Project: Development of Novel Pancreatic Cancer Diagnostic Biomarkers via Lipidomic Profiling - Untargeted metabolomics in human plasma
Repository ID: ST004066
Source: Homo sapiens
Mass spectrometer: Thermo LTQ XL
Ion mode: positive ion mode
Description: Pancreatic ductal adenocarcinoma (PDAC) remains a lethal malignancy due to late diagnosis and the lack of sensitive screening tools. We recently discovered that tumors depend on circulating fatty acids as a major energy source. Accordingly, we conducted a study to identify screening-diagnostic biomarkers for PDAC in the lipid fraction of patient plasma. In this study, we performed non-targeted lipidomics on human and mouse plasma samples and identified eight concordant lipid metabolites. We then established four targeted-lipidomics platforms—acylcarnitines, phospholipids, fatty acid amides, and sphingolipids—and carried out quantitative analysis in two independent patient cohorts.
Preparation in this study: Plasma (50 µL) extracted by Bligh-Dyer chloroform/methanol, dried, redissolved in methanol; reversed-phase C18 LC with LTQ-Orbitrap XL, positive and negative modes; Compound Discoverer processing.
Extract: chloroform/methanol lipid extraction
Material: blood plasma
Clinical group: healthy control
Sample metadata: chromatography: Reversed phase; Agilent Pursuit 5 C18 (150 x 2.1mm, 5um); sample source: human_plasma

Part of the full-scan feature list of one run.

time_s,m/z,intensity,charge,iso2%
9,152.946,3.3e5,-,-
14,152.946,3.5e5,-,-
16,171.098,3.1e5,-,-
21,171.098,3.2e5,-,-
36,171.098,3.5e5,-,-
49,121.121,3.3e7,-,-
52,152.946,3.9e5,-,-
52,171.098,3.5e5,-,-
61,121.121,4.3e7,-,-
65,138.906,1.2e6,-,-
65,147.076,9.5e5,-,-
65,140.903,8.4e5,-,-
66,162.112,1.7e6,-,-
67,80.947,1.7e6,-,-
67,281.171,2.9e6,-,-
68,83.046,9.4e6,-,-
68,114.065,1.2e6,-,-
70,203.051,7.5e6,-,-
70,118.086,3.5e6,-,-
70,219.025,2.8e6,-,-
70,116.070,2.1e6,-,-
70,140.067,1.9e6,-,-
70,136.047,1.4e6,-,-
70,217.103,1.2e6,-,-
70,115.036,1.1e6,-,-
70,83.021,1.5e6,-,-
72,90.976,4.3e6,-,-
74,158.963,3.9e6,-,-
74,226.950,3.6e6,-,-
74,242.924,1.6e6,-,-
74,106.950,1.5e6,-,-
74,174.937,1.1e6,-,-
78,132.101,6.1e6,-,-
78,157.083,1.9e6,-,-
78,216.922,7.6e5,-,-
78,166.085,2.6e6,-,-
78,205.096,1.1e6,-,-
80,245.135,2.2e6,-,-
83,205.074,1.8e6,-,-
85,145.016,1.7e6,-,-
88,229.140,4.1e6,-,-
88,224.184,1.5e6,-,-
89,207.158,3.5e6,-,-
91,359.202,2.1e6,-,-
91,391.228,1.7e6,-,-
93,83.046,8.0e5,-,-
95,121.121,3.3e7,-,-
98,373.218,1.0e6,-,-
98,405.243,1.3e6,-,-
102,376.257,3.2e7,1,2
102,398.239,8.2e6,1,-
104,393.284,2.4e7,1,-
104,61.064,1.0e7,-,-
105,421.315,7.7e5,-,-
105,121.121,3.6e7,-,-
109,419.259,7.0e5,-,-
114,217.142,5.7e5,-,-
118,286.142,1.4e6,-,-
122,317.171,8.5e5,-,-
124,135.101,1.4e6,-,-
129,316.247,4.7e5,-,-
130,392.252,8.0e5,-,-
130,409.279,5.9e5,-,-
130,195.035,4.9e5,-,-
130,231.158,4.5e5,-,-
130,121.121,3.7e7,-,-
130,103.111,1.8e7,1,-
130,79.075,4.0e6,-,-
130,62.068,5.0e5,-,-
130,149.116,4.8e5,-,-
130,189.096,4.4e5,-,-
131,185.116,4.3e5,-,-
135,217.179,3.5e5,-,-
135,199.168,7.2e5,-,-
135,239.160,4.0e5,-,-
137,157.083,7.6e5,-,-
138,83.046,6.1e5,-,-
143,244.226,4.8e5,-,-
144,249.181,5.4e5,-,-
144,191.178,3.7e5,-,-
151,219.194,1.2e6,-,-
151,241.176,8.5e5,-,-
151,236.221,6.3e5,-,-
153,245.173,5.5e5,-,-
155,195.035,4.1e5,-,-
156,289.292,3.8e5,-,-
157,62.067,4.0e5,-,-
158,235.168,5.5e5,-,-
162,274.273,7.6e5,-,-
164,239.199,3.7e5,-,-
172,313.142,1.3e6,-,-
172,259.189,2.2e7,1,-
172,281.171,7.6e6,1,-
172,288.288,3.5e6,-,-
172,276.216,2.1e6,-,-
173,185.116,1.8e6,-,-
175,149.022,1.4e6,-,-
176,205.084,2.1e6,-,-
176,279.158,7.1e6,1,-
176,301.140,3.3e6,-,-
